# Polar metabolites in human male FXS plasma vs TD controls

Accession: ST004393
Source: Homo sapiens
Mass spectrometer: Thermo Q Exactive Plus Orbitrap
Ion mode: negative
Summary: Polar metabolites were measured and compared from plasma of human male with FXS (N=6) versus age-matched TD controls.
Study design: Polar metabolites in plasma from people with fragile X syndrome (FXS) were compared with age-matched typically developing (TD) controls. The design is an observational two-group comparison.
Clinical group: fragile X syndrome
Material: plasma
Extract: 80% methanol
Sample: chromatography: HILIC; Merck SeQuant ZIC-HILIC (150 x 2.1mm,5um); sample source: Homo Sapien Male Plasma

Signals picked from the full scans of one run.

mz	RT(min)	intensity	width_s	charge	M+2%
188.057	9.73	1.6e5	20	-	-
200.094	9.73	1.4e5	12	-	-
119.060	9.73	1.4e5	29	-	-
89.013	9.73	1.2e5	19	-	-
158.071	9.73	1.2e5	9	-	-
191.093	9.73	1.0e5	19	-	-
211.073	9.73	1.0e5	23	-	-
155.035	9.73	1.0e5	16	-	-
199.073	9.73	9.8e4	12	-	-
170.046	9.73	9.1e4	17	-	-
204.089	9.73	8.3e4	9	-	-
224.094	9.73	7.5e4	9	-	-
147.055	9.73	6.8e4	7	-	-
78.958	9.76	7.5e5	12	-	-
108.019	9.76	4.9e5	13	-	-
107.024	9.76	4.7e5	13	-	-
116.024	9.76	2.4e5	20	-	-
213.089	9.76	1.9e5	20	-	-
133.059	9.76	1.8e5	17	-	-
111.055	9.76	1.7e5	13	-	-
150.030	9.76	1.6e5	26	-	-
474.843	9.76	1.1e5	42	-	-
176.057	9.76	1.1e5	27	-	-
165.077	9.76	1.0e5	12	-	-
366.053	9.76	9.3e4	47	-	-
430.836	9.76	9.2e4	51	1	-
100.003	9.76	7.8e4	9	-	-
213.078	9.76	7.5e4	7	-	-
172.051	9.76	7.5e4	7	-	-
390.869	9.76	7.1e4	27	1	-
308.099	9.76	6.9e4	10	-	-
182.996	9.78	3.8e5	13	-	-
330.902	9.78	1.7e5	33	-	-
176.046	9.78	9.0e4	12	-	-
370.869	9.81	4.2e5	82	1	-
201.078	9.81	2.1e5	29	-	-
210.078	9.81	2.0e5	27	-	-
94.976	9.81	2.0e5	7	-	-
158.046	9.81	1.9e5	25	-	-
228.089	9.81	1.7e5	3	-	-
225.089	9.81	1.6e5	22	1	27
178.061	9.81	1.6e5	12	-	-
212.094	9.81	1.5e5	27	-	-
200.057	9.81	1.2e5	12	-	-
248.080	9.81	1.2e5	24	-	-
205.072	9.81	1.1e5	27	-	-
243.100	9.81	1.1e5	10	-	-
255.100	9.81	1.1e5	9	-	-
239.105	9.81	1.0e5	9	-	-
176.082	9.81	8.1e4	16	-	-
232.084	9.81	7.9e4	12	-	-
227.105	9.81	7.6e4	10	-	-
297.073	9.81	7.5e4	12	-	-
269.116	9.81	6.5e4	6	-	-
252.100	9.81	6.4e4	7	-	-
137.940	9.83	2.8e5	25	-	-
122.975	9.83	1.3e5	58	-	-
222.484	9.83	1.3e5	11	-	-
138.019	9.83	8.2e4	53	-	-
428.969	9.83	7.7e4	18	-	-
161.008	9.85	1.1e5	9	-	-
396.866	9.85	8.9e4	35	-	-
313.891	9.85	7.9e4	23	-	-
170.081	9.85	7.6e4	43	-	-
78.973	9.85	6.5e4	10	-	-
427.966	9.86	6.4e5	23	-	-
485.880	9.86	9.2e4	29	-	-
312.891	9.88	2.9e5	35	-	-
429.970	9.88	1.1e5	20	1	-
215.056	9.88	6.5e4	9	-	-
485.134	9.88	1.1e5	39	-	-
256.896	9.88	6.8e4	68	-	-
235.913	9.88	6.5e4	33	-	-
75.007	9.90	7.0e5	63	-	-
134.035	9.90	6.9e5	10	-	-
163.062	9.90	6.8e5	36	-	-
121.040	9.90	6.7e5	17	-	-
92.024	9.90	6.6e5	10	-	-
136.051	9.90	6.1e5	10	-	-
93.033	9.90	5.9e5	32	-	-
82.028	9.90	5.9e5	10	-	-
159.067	9.90	5.3e5	10	-	-
133.051	9.90	5.2e5	6	-	-
186.078	9.90	5.0e5	10	-	-
108.019	9.90	4.7e5	9	-	-
175.062	9.90	4.3e5	10	-	-
150.066	9.90	4.3e5	10	-	-
124.051	9.90	4.1e5	10	-	-
82.040	9.90	3.9e5	10	-	-
110.035	9.90	3.8e5	10	-	-
147.067	9.90	3.8e5	9	-	-
162.066	9.90	3.6e5	10	-	-
189.077	9.90	3.3e5	10	-	-
172.062	9.90	2.9e5	10	-	-
95.024	9.90	2.9e5	25	-	-
149.046	9.90	2.9e5	10	-	-
144.056	9.90	2.7e5	10	-	-
202.073	9.90	2.6e5	9	-	-
146.035	9.90	2.5e5	9	-	-
216.088	9.90	2.5e5	32	-	-
152.985	9.90	2.5e5	13	-	-
125.035	9.90	2.5e5	25	-	-
150.030	9.90	2.5e5	7	-	-
139.006	9.90	2.4e5	36	-	-
173.082	9.90	2.4e5	9	-	-
94.003	9.90	2.3e5	7	-	-
158.046	9.90	2.3e5	9	-	-
210.078	9.90	2.2e5	7	-	-
190.073	9.90	2.1e5	10	-	-
184.062	9.90	2.0e5	10	-	-
214.073	9.90	2.0e5	10	-	-
120.019	9.90	2.0e5	9	-	-
164.046	9.90	2.0e5	9	-	-
139.050	9.90	2.0e5	10	-	-
152.046	9.90	1.9e5	10	-	-
138.066	9.90	1.8e5	10	-	-
94.976	9.90	1.7e5	10	-	-
97.039	9.90	1.7e5	10	-	-
185.082	9.90	1.6e5	40	-	-
96.008	9.90	1.6e5	22	-	-
108.056	9.90	1.6e5	10	-	-
166.061	9.90	1.6e5	9	-	-
133.059	9.90	1.6e5	9	-	-
161.082	9.90	1.4e5	9	-	-
94.992	9.90	1.4e5	7	-	-
151.050	9.90	1.3e5	65	-	-
88.987	9.90	1.3e5	16	-	-
191.057	9.90	1.3e5	23	-	-
200.057	9.90	1.2e5	6	-	-
212.094	9.90	1.2e5	9	-	-
164.082	9.90	1.2e5	9	-	-
199.062	9.90	1.2e5	19	-	-
205.073	9.90	1.1e5	7	-	-
176.057	9.90	1.1e5	9	-	-
151.062	9.90	1.1e5	6	-	-
499.150	9.90	1.0e5	44	-	-
165.077	9.90	9.8e4	9	-	-
294.881	9.90	8.6e4	27	-	-
217.072	9.90	8.4e4	19	-	-
137.046	9.90	8.2e4	7	-	-
203.057	9.90	7.9e4	9	-	-
126.019	9.90	7.9e4	19	-	-
182.046	9.90	7.4e4	9	-	-
100.003	9.90	7.3e4	10	-	-
155.045	9.90	7.2e4	6	-	-
430.988	9.90	6.9e4	13	1	-
176.082	9.90	6.8e4	7	-	-
408.899	9.91	1.3e5	36	-	-
433.012	9.91	1.2e5	13	1	-
192.981	9.93	1.3e5	12	-	-
353.011	9.93	9.1e4	14	1	-
508.966	9.93	8.1e4	12	1	-
486.878	9.93	7.1e4	44	-	-
388.966	9.93	6.4e4	12	-	-
234.914	9.95	6.1e5	37	-	-
80.964	9.95	5.1e5	72	-	-
252.924	9.95	4.7e5	36	-	-
484.880	9.95	3.3e5	42	-	-
247.057	9.95	1.5e5	10	-	-
205.011	9.95	1.0e5	12	-	-
203.067	9.95	9.5e4	22	-	-
104.034	9.95	6.8e4	25	-	-
133.051	9.97	5.5e5	4	-	-
228.089	9.97	2.1e5	3	-	-
162.078	9.97	1.6e5	10	-	-
562.858	9.97	1.0e5	40	1	-
165.066	9.97	7.3e4	7	-	-
227.068	9.97	6.7e4	6	-	-
482.103	9.98	2.4e5	17	1	-
411.090	9.98	1.3e5	71	-	-
189.051	10.00	1.2e5	13	-	-
144.066	10.00	8.2e4	52	-	-
466.869	10.00	7.1e4	83	-	-
94.976	10.02	2.0e5	10	-	-
229.072	10.02	7.4e4	22	-	-
195.051	10.02	6.8e4	17	-	-
237.124	10.05	6.5e5	114	-	-
152.001	10.05	3.1e5	78	-	-
166.017	10.05	1.0e5	33	-	-
93.033	10.07	5.4e5	23	-	-
110.975	10.07	1.4e5	125	-	-
121.040	10.09	6.6e5	26	-	-
91.029	10.09	6.5e5	12	-	-
113.023	10.09	6.1e5	6	1	-
133.051	10.09	5.3e5	10	-	-
213.985	10.09	3.3e5	13	-	-
119.024	10.09	2.4e5	13	-	-
94.982	10.09	2.2e5	17	-	-
158.046	10.09	2.0e5	14	-	-
183.067	10.09	1.4e5	14	-	-
200.094	10.09	1.4e5	13	-	-
142.040	10.09	1.1e5	9	-	-
175.035	10.09	9.9e4	10	-	-
169.051	10.09	9.5e4	13	-	-
158.071	10.09	9.3e4	13	-	-
204.088	10.09	9.2e4	13	-	-
120.019	10.09	9.2e4	16	-	-
155.035	10.09	9.1e4	9	-	-
188.019	10.09	8.7e4	10	-	-
164.082	10.09	8.7e4	14	-	-
